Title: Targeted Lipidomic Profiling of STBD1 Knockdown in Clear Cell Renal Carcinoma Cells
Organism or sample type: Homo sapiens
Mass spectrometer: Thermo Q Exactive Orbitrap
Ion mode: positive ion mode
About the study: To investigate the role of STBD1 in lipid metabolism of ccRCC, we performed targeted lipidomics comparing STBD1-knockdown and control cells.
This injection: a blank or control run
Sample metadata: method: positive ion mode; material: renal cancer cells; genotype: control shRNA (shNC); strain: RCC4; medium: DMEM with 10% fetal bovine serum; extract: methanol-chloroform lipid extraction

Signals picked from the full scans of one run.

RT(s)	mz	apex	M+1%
794	312.2530	2.5e4	-
794	307.1903	2.4e4	-
794	489.9454	2.4e4	-
794	350.8925	2.3e4	-
794	237.1481	2.1e4	-
794	207.1745	2.0e4	-
794	257.2111	1.9e4	-
794	355.2481	1.9e4	-
795	641.6713	7.3e4	-
795	280.2352	2.9e4	-
795	480.8411	1.9e4	-
795	437.8757	1.9e4	-
797	593.6717	3.9e4	-
797	839.6707	2.1e4	-
800	862.7119	1.9e5	50
800	688.6012	1.0e5	-
800	840.7324	7.4e4	57
802	242.9255	1.8e4	-
803	904.6840	6.0e4	52
803	896.6549	2.1e4	-
805	852.6701	9.7e4	48
805	894.6554	5.5e4	-
806	716.6543	3.1e4	-
806	676.6612	2.7e4	39
808	536.5776	2.3e5	38
808	684.6279	1.8e5	51
808	691.7451	1.5e5	52
808	662.6461	6.8e4	-
808	644.6353	5.8e4	-
810	807.5435	7.4e4	59
810	690.6379	3.7e4	-
810	668.6564	3.5e4	-
811	829.6899	3.9e4	-
811	816.7048	1.7e4	-
813	618.6197	2.2e5	43
813	848.6965	2.0e5	54
813	636.6304	1.8e5	44
813	826.7148	7.6e4	52
813	808.7043	4.0e4	-
815	816.6495	2.7e4	48
816	1002.7841	3.7e4	-
816	786.6381	3.5e4	39
816	1024.7653	3.1e4	-
818	494.5305	7.0e4	-
821	536.5775	1.4e5	39
821	804.6854	2.0e4	-
823	605.5489	2.9e5	39
823	473.2655	4.2e4	-
823	783.5349	3.7e4	-
823	830.6993	3.7e4	49
823	675.5544	3.1e4	52
825	663.5330	3.3e5	43
825	1272.1305	2.6e5	94
825	715.5462	1.8e5	53
825	673.5748	1.6e5	46
825	550.5929	9.2e4	-
825	705.5180	7.1e4	-
825	607.5688	5.9e4	-
825	695.6819	5.8e4	-
825	777.5172	3.5e4	-
825	498.9015	3.3e4	-
825	709.5292	2.7e4	-
825	788.6534	2.6e4	-
825	422.8821	2.4e4	-
825	707.5171	2.2e4	-
825	689.5489	2.0e4	-
826	699.5904	6.9e4	58
826	566.8893	2.4e4	-
828	631.5643	6.0e4	44
828	560.8726	1.7e4	-
830	964.9014	4.3e5	68
830	898.7269	1.4e5	62
830	845.8808	1.2e5	55
830	686.6430	5.2e4	-
830	920.7097	2.5e4	52
831	846.6951	4.3e4	-
833	850.7112	5.9e4	-
833	894.6929	2.7e4	-
835	395.4056	2.9e5	27
835	638.6451	1.1e5	-
835	660.6271	8.9e4	-
835	261.1309	4.0e4	-
835	280.8903	3.7e4	-
835	310.2358	2.7e4	-
835	305.1572	2.6e4	-
835	241.2218	2.5e4	-
835	356.2791	2.2e4	-
835	258.0976	2.1e4	-
835	843.7313	1.8e4	-
836	979.2818	2.0e5	-
836	872.7105	1.6e5	58
836	420.8852	8.4e4	-
836	608.6345	5.4e4	-
836	299.2218	4.4e4	-
836	412.8534	3.4e4	-
836	847.6997	3.3e4	-
836	556.8604	3.3e4	-
836	265.0035	3.1e4	-
836	219.1742	2.4e4	-
836	271.1901	2.3e4	-
836	280.2634	2.3e4	-
836	206.1539	2.3e4	-
836	209.1171	2.3e4	-
836	585.4774	2.2e4	-
836	406.2548	2.2e4	-
836	213.1484	2.1e4	-
836	474.3793	2.1e4	-
836	223.1326	2.1e4	-
836	283.2826	2.0e4	-
838	676.6606	2.2e5	38
838	658.6498	1.8e5	45
838	243.9415	4.0e4	-
838	235.1691	3.0e4	-
838	225.1847	2.8e4	-
838	624.8480	2.8e4	-
838	330.2639	2.8e4	-
838	477.3802	2.7e4	-
838	369.2637	2.6e4	-
838	614.8190	2.6e4	-
838	225.1483	2.4e4	-
838	546.4003	2.2e4	-
838	201.1484	2.1e4	-
838	284.9101	1.9e4	-
838	202.1073	1.9e4	-
838	299.1853	1.9e4	-
839	856.6795	5.5e4	64
839	577.5196	3.4e4	-
839	222.1487	2.3e4	-
839	603.5354	2.1e4	-
839	279.0934	1.9e4	-
841	840.7291	1.4e5	55
843	688.6007	3.9e5	55
843	862.7110	3.6e5	63
843	751.7654	2.8e5	52
843	694.6820	2.1e5	47
843	737.7494	1.7e5	56
843	852.6458	1.4e5	56
843	656.6318	1.0e5	37
843	708.6979	9.0e4	-
843	874.6268	9.0e4	67
843	740.6146	8.8e4	-
843	614.6236	7.9e4	-
843	822.7184	7.8e4	34
843	942.6158	3.4e4	70
843	932.5868	2.5e4	-
843	281.1746	2.2e4	-
843	254.2478	2.1e4	-
843	343.2482	2.0e4	-
843	815.7016	2.0e4	-
843	731.7143	1.9e4	-
843	388.2542	1.9e4	-
843	404.8396	1.9e4	-
844	689.6430	2.7e4	-
844	712.4888	2.6e4	-
846	537.5219	2.0e4	-
847	811.7862	1.2e5	55
847	690.5825	6.6e4	49
847	721.5080	2.5e4	-
849	453.1681	5.0e4	-
849	217.1045	3.8e4	-
849	399.3085	3.6e4	-
849	695.5384	3.5e4	-
849	443.3349	3.2e4	-
849	457.3506	2.1e4	-
849	369.2983	1.9e4	-
854	536.4392	2.0e4	-
856	473.2654	3.9e4	-
856	796.6678	2.6e4	52
859	700.6591	1.2e5	44
859	678.6774	9.3e4	44
859	608.6354	3.8e4	-
861	864.7279	9.8e4	61
861	719.7762	8.8e4	46
861	960.7856	7.7e4	64
861	842.7455	3.7e4	-
861	472.4886	2.4e4	-
863	612.6453	4.1e5	43
863	686.6433	5.6e4	56
863	817.6118	5.1e4	63
863	593.6717	2.4e4	-
864	986.8011	8.8e4	59
864	690.6173	6.5e4	-
864	696.6948	2.1e4	-
871	564.6088	1.5e5	49
873	686.6429	1.7e5	45
873	664.6612	7.0e4	-
873	646.6503	5.9e4	-
874	579.6192	1.1e5	-
874	716.6533	2.2e4	-
874	719.7415	2.0e4	-
876	1053.3000	1.6e5	-
876	352.8977	6.7e4	-
876	1040.2730	6.2e4	-
876	369.3514	5.7e4	-
876	228.1959	5.2e4	-
876	488.8727	4.8e4	-
876	304.2996	3.8e4	-
876	209.1535	3.6e4	-
876	234.2216	3.4e4	-
876	251.1641	3.0e4	-
